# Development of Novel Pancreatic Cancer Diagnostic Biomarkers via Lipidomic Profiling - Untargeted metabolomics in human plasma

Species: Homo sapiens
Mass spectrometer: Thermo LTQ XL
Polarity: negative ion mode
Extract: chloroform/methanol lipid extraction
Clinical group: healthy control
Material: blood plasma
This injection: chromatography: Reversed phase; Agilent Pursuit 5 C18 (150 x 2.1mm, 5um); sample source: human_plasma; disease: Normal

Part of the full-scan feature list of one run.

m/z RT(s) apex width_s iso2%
271.2 246 9.0e4 40 -
370.8 246 5.3e4 2 -
540.3 247 3.5e6 6 5
155.0 247 4.7e4 4 -
480.3 247 4.2e4 5 -
452.3 249 1.8e5 4 -
339.2 251 6.8e5 4 -
297.2 253 1.3e5 5 -
566.3 253 9.4e5 5 5
556.3 253 5.3e4 3 -
478.3 254 6.1e4 3 -
634.3 254 5.5e4 4 -
301.2 255 7.1e5 4 -
369.2 256 9.1e4 3 -
271.2 257 5.7e5 4 -
277.2 258 1.5e5 4 -
524.3 260 1.4e5 5 -
436.3 260 1.3e5 4 -
103.0 260 1.1e5 19 -
554.3 262 1.4e5 4 -
297.2 262 6.9e4 5 -
238.9 262 5.2e4 6 -
187.1 262 4.5e4 4 -
360.3 264 6.5e4 3 -
181.0 264 2.3e5 13 -
249.0 264 2.3e5 11 -
465.3 264 9.9e4 6 -
316.9 264 9.7e4 9 -
175.0 264 6.1e4 9 -
253.2 265 1.6e5 4 -
526.3 265 8.0e4 4 -
327.2 267 4.0e6 4 2
363.2 267 6.9e5 4 -
283.2 267 2.4e5 4 -
365.2 267 2.3e5 4 -
463.2 267 5.9e4 2 -
395.2 268 3.6e5 5 -
479.4 268 8.2e4 8 -
735.6 268 5.5e4 6 -
303.2 271 1.1e6 5 -
371.2 271 1.3e5 3 -
659.5 271 1.0e5 6 -
349.3 273 2.7e5 3 -
359.3 273 1.8e5 3 -
396.2 274 1.3e5 4 -
313.3 274 1.3e5 7 -
279.2 274 1.9e6 4 -
325.2 274 2.3e5 4 -
299.3 274 1.6e5 5 -
327.3 274 1.4e5 6 -
341.3 275 1.5e5 6 -
355.3 275 9.5e4 9 -
363.2 276 2.8e5 3 -
480.3 276 2.0e5 4 -
568.4 277 1.2e6 6 5
329.2 277 6.6e5 4 -
744.4 277 9.1e4 4 -
636.3 277 6.3e4 6 -
250.1 279 3.7e4 3 -
465.3 280 2.0e5 12 -
173.1 280 1.1e5 10 -
187.1 280 6.0e4 9 -
213.0 280 4.7e4 9 -
145.1 280 4.3e4 7 -
159.1 280 4.1e4 6 -
201.1 280 3.9e4 7 -
479.3 285 4.0e4 3 -
299.3 286 1.4e5 6 -
169.0 286 2.8e4 6 -
103.0 286 9.8e4 13 -
238.9 286 3.9e4 7 -
574.4 288 4.8e4 3 -
297.2 289 8.8e4 5 -
255.2 289 7.2e5 4 -
301.2 289 1.6e5 4 -
305.2 289 1.6e5 3 -
313.3 289 7.4e4 7 -
382.3 289 6.9e4 3 -
249.0 291 2.6e5 23 -
327.3 291 1.9e5 6 -
316.9 291 1.0e5 23 -
139.0 291 6.3e4 6 -
353.3 291 5.4e4 4 -
113.0 291 1.4e6 14 -
393.3 291 1.1e5 3 -
325.3 291 9.9e4 4 -
331.3 294 4.5e5 4 -
281.2 294 3.4e6 4 -
327.3 294 5.8e5 4 -
493.3 294 2.7e5 5 -
563.5 294 1.8e5 4 -
365.2 294 9.8e4 3 -
383.4 294 9.5e4 13 -
507.3 294 9.3e4 2 -
349.2 294 7.0e4 4 -
181.0 295 3.2e5 14 -
341.3 295 2.0e5 11 -
355.3 295 1.8e5 10 -
317.2 295 1.6e5 5 -
369.3 295 1.6e5 11 -
297.2 295 1.5e5 4 -
380.3 296 7.1e4 3 -
393.3 297 1.5e5 4 -
293.2 298 3.9e4 3 -
229.2 299 4.9e4 4 -
173.1 299 1.3e5 23 -
187.1 299 7.1e4 22 -
201.1 300 4.9e4 22 -
377.3 303 2.2e5 4 -
379.3 303 7.0e4 3 -
387.3 303 1.8e5 4 -
404.3 303 4.9e4 3 -
564.3 304 7.7e5 6 7
346.2 304 6.9e5 6 -
238.9 304 5.1e4 11 -
103.0 304 1.0e5 16 -
130.0 304 4.4e4 17 -
409.3 309 6.4e4 4 -
658.5 314 6.0e4 4 -
145.1 315 5.6e4 21 -
215.2 315 3.0e4 11 -
155.0 315 2.0e4 3 -
159.1 316 5.4e4 21 -
229.2 316 3.4e4 15 -
131.1 316 3.3e4 12 -
243.2 316 2.6e4 12 -
250.1 318 3.8e4 13 -
866.5 318 2.3e4 3 -
491.3 319 8.4e4 3 -
367.2 321 1.6e5 7 -
397.4 321 6.4e4 17 -
411.4 321 5.1e4 17 -
341.3 321 4.2e4 5 -
351.3 321 3.1e4 3 -
393.2 322 6.2e4 6 -
283.3 323 6.0e5 5 -
329.3 323 1.2e5 5 -
355.3 323 6.5e4 11 -
368.2 323 3.0e4 4 -
353.3 325 2.2e5 5 -
309.3 325 8.6e4 4 -
339.3 327 3.6e4 8 -
159.1 328 6.5e4 10 -
157.0 328 3.6e4 3 -
145.1 328 6.9e4 8 -
131.1 328 4.2e4 6 -
173.1 329 2.0e5 11 -
187.1 329 9.6e4 7 -
201.1 329 7.1e4 12 -
229.2 332 6.5e4 13 -
293.2 332 5.1e4 20 -
215.2 332 4.8e4 12 -
257.2 332 4.4e4 13 -
139.0 332 4.2e4 15 -
243.2 332 4.2e4 12 -
271.2 332 3.6e4 13 -
299.3 332 3.2e4 21 -
369.3 333 7.2e4 17 -
285.2 333 3.6e4 14 -
885.5 334 6.3e4 12 -
193.0 335 3.7e4 6 -
91.0 340 3.3e4 6 -
213.0 343 4.1e4 157 -
686.5 346 2.7e4 3 -
131.1 349 2.4e4 61 -
130.0 352 2.8e4 30 -
169.0 353 3.5e4 729 -
157.0 354 2.9e4 31 -
187.1 354 5.2e4 32 -
446.4 355 2.7e4 6 -
238.9 358 2.0e4 9 -
103.0 359 4.7e4 32 -
729.6 362 5.3e4 7 -
316.9 362 4.2e4 18 -
709.6 364 2.8e4 4 -
719.5 366 1.4e5 7 -
643.6 369 2.5e4 4 -
653.6 370 8.5e4 7 -
745.5 374 2.0e5 7 12
813.5 374 1.9e4 6 -
554.5 378 2.3e4 4 -
215.2 381 1.8e4 18 -
293.2 381 1.6e4 17 -
271.2 381 1.4e4 7 -
103.0 381 3.6e4 16 -
130.0 381 2.0e4 14 -
249.0 382 8.5e4 17 -
316.9 382 2.9e4 16 -
243.2 382 1.7e4 13 -
257.2 382 1.6e4 7 -
733.5 386 7.6e4 7 -
774.5 386 1.3e4 3 -
800.5 393 3.6e4 6 -
138.0 394 2.6e4 67 -
129.0 397 3.6e4 10 -
111.0 397 2.8e4 11 -
103.0 397 2.7e4 5 -
127.0 397 1.7e4 8 -
824.5 398 1.4e5 9 13
250.1 399 7.3e4 22 -
